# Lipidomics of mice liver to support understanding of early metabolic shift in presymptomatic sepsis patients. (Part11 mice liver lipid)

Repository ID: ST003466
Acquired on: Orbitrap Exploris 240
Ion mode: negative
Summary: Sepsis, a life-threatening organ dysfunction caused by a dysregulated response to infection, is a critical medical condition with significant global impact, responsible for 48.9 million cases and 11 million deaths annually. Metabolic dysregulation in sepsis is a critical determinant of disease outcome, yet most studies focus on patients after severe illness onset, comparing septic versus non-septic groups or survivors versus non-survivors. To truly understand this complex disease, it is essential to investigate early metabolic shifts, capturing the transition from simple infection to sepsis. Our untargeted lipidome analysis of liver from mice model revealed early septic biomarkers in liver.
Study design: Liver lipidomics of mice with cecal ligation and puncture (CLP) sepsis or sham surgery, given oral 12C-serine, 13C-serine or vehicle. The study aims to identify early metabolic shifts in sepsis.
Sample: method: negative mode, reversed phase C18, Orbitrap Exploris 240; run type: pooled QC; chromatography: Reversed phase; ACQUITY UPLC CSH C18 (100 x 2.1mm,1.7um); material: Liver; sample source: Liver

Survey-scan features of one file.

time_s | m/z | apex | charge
409 | 445.084 | 2.4e5 | -
409 | 461.116 | 2.4e5 | -
409 | 937.182 | 1.7e5 | 1
410 | 371.066 | 1.1e6 | 1
410 | 801.126 | 1.1e6 | 1
410 | 1048.505 | 7.5e5 | 1
410 | 850.112 | 7.0e5 | 1
410 | 875.144 | 6.5e5 | -
410 | 224.028 | 2.8e5 | -
410 | 297.047 | 1.1e6 | -
410 | 849.110 | 6.0e5 | -
410 | 1110.475 | 3.3e5 | -
410 | 965.543 | 2.5e5 | -
410 | 607.328 | 2.3e5 | -
410 | 984.539 | 2.2e5 | -
410 | 299.044 | 1.7e5 | -
411 | 986.534 | 7.6e5 | 1
411 | 1116.492 | 3.3e5 | 1
411 | 1178.463 | 2.0e5 | 1
412 | 750.529 | 2.8e5 | 1
412 | 1054.522 | 2.0e5 | -
412 | 970.495 | 2.5e5 | 1
412 | 1038.482 | 1.9e5 | -
412 | 909.521 | 1.6e5 | 1
413 | 929.131 | 9.2e5 | 1
413 | 1038.080 | 3.0e5 | 1
413 | 719.149 | 2.6e5 | 1
413 | 951.177 | 2.5e5 | -
413 | 204.974 | 2.2e5 | -
413 | 1002.508 | 1.9e5 | -
413 | 965.158 | 1.7e5 | -
413 | 966.158 | 1.7e5 | -
413 | 952.138 | 1.6e5 | -
414 | 956.151 | 4.7e5 | 1
414 | 799.137 | 2.9e5 | 1
414 | 1146.093 | 2.9e5 | 1
414 | 1055.045 | 2.6e5 | 1
414 | 1028.051 | 2.3e5 | 1
414 | 1145.093 | 2.3e5 | -
414 | 814.560 | 5.0e5 | -
415 | 341.049 | 4.3e5 | 1
415 | 1030.050 | 2.6e5 | 1
417 | 210.950 | 1.7e6 | -
417 | 299.002 | 7.0e5 | -
418 | 252.997 | 2.3e5 | -
418 | 271.007 | 1.8e5 | -
418 | 782.637 | 6.1e5 | 1
418 | 971.170 | 3.1e5 | 1
418 | 1005.150 | 2.1e5 | 1
418 | 1003.151 | 1.9e5 | -
418 | 1095.218 | 1.8e5 | 1
418 | 1027.230 | 1.7e5 | 1
419 | 967.173 | 1.0e6 | 1
419 | 493.242 | 9.8e5 | -
419 | 866.547 | 4.2e5 | -
419 | 1081.166 | 3.9e5 | 1
419 | 788.522 | 1.7e5 | 1
419 | 1008.539 | 1.6e5 | -
420 | 877.124 | 1.4e6 | 1
420 | 1012.550 | 3.8e5 | 1
420 | 923.130 | 2.5e5 | 1
420 | 929.540 | 1.6e5 | -
420 | 256.955 | 1.5e6 | -
420 | 924.498 | 1.8e5 | 1
420 | 1004.151 | 1.8e5 | -
421 | 944.563 | 1.4e6 | 1
421 | 1006.533 | 7.4e5 | 1
421 | 1074.521 | 4.0e5 | 1
421 | 918.481 | 3.5e5 | 1
421 | 986.469 | 2.3e5 | 1
421 | 228.960 | 2.3e5 | -
421 | 298.047 | 2.1e5 | -
421 | 1142.510 | 1.7e5 | 1
421 | 893.565 | 1.6e5 | 1
421 | 960.536 | 1.6e5 | 1
421 | 856.510 | 5.2e5 | 1
421 | 867.188 | 2.7e5 | -
421 | 869.186 | 2.7e5 | -
421 | 928.538 | 2.7e5 | -
422 | 945.203 | 2.4e5 | 1
423 | 947.177 | 1.1e6 | 1
423 | 871.184 | 2.9e5 | -
423 | 750.506 | 2.0e5 | 1
423 | 219.845 | 3.4e5 | -
423 | 712.492 | 2.6e5 | 1
423 | 966.103 | 2.2e5 | 1
423 | 221.842 | 2.2e5 | -
423 | 207.837 | 1.6e5 | -
424 | 873.158 | 2.9e5 | 1
425 | 872.184 | 1.9e5 | -
426 | 372.901 | 2.0e5 | -
427 | 288.936 | 2.7e5 | 1
427 | 440.889 | 2.4e5 | -
428 | 898.087 | 1.6e6 | 1
428 | 896.089 | 1.4e6 | 1
428 | 242.943 | 4.4e5 | -
428 | 886.060 | 3.9e5 | 1
428 | 931.202 | 2.5e5 | 1
428 | 948.072 | 1.9e5 | -
429 | 859.198 | 1.2e6 | 1
